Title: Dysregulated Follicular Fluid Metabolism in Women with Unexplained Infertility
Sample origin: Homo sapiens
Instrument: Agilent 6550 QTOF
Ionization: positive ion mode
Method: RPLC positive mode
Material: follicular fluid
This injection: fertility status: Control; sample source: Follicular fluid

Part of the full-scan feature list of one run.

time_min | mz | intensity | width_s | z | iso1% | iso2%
15.01 | 163.0368 | 2.1e3 | 30 | - | - | -
15.09 | 567.5674 | 1.1e4 | 258 | - | - | -
15.09 | 516.4204 | 9.5e3 | 263 | - | - | -
15.09 | 235.1303 | 6.8e3 | 256 | - | - | -
15.09 | 854.7986 | 3.1e3 | 222 | - | - | -
15.09 | 313.1882 | 2.9e3 | 266 | - | - | -
15.09 | 966.4634 | 2.7e3 | 145 | - | - | -
15.09 | 658.5834 | 2.5e3 | 156 | - | - | -
15.09 | 299.3024 | 2.3e3 | 184 | - | - | -
15.09 | 340.2382 | 2.3e3 | 47 | - | - | -
15.09 | 214.2504 | 2.2e3 | 63 | - | - | -
15.14 | 728.5974 | 6.0e3 | 232 | - | - | -
15.14 | 670.6263 | 3.8e3 | 209 | - | - | -
15.14 | 754.6820 | 3.3e3 | 153 | - | - | -
15.14 | 698.6200 | 3.2e3 | 231 | - | - | -
15.14 | 438.3440 | 3.0e3 | 238 | - | - | -
15.14 | 378.3538 | 2.6e3 | 146 | - | - | -
15.14 | 530.3429 | 2.5e3 | 251 | - | - | -
15.14 | 493.3156 | 2.5e3 | 103 | - | - | -
15.14 | 944.8421 | 2.2e3 | 71 | - | - | -
15.14 | 668.6164 | 2.2e3 | 34 | - | - | -
15.22 | 572.2137 | 5.6e3 | 200 | - | - | -
15.22 | 408.2685 | 5.3e3 | 251 | - | - | -
15.22 | 466.4040 | 3.5e3 | 249 | - | - | -
15.22 | 441.2940 | 3.2e3 | 255 | - | - | -
15.22 | 283.1722 | 2.7e3 | 241 | - | - | -
15.22 | 293.1716 | 2.4e3 | 46 | - | - | -
15.22 | 411.4263 | 2.4e3 | 30 | - | - | -
15.22 | 964.4605 | 2.3e3 | 107 | - | - | -
15.22 | 113.1310 | 2.2e3 | 126 | - | - | -
15.27 | 629.5488 | 5.7e3 | 258 | - | - | -
15.27 | 608.3848 | 2.5e3 | 195 | - | - | -
15.27 | 167.0686 | 2.1e3 | 37 | - | - | -
15.27 | 548.3592 | 2.0e3 | 35 | - | - | -
15.34 | 539.5364 | 1.3e4 | 262 | - | - | -
15.34 | 434.2706 | 1.2e4 | 246 | - | - | -
15.34 | 782.7150 | 6.7e3 | 228 | - | - | -
15.34 | 840.7181 | 3.7e3 | 209 | - | - | -
15.34 | 672.5261 | 3.1e3 | 135 | - | - | -
15.34 | 526.4268 | 3.1e3 | 253 | - | - | -
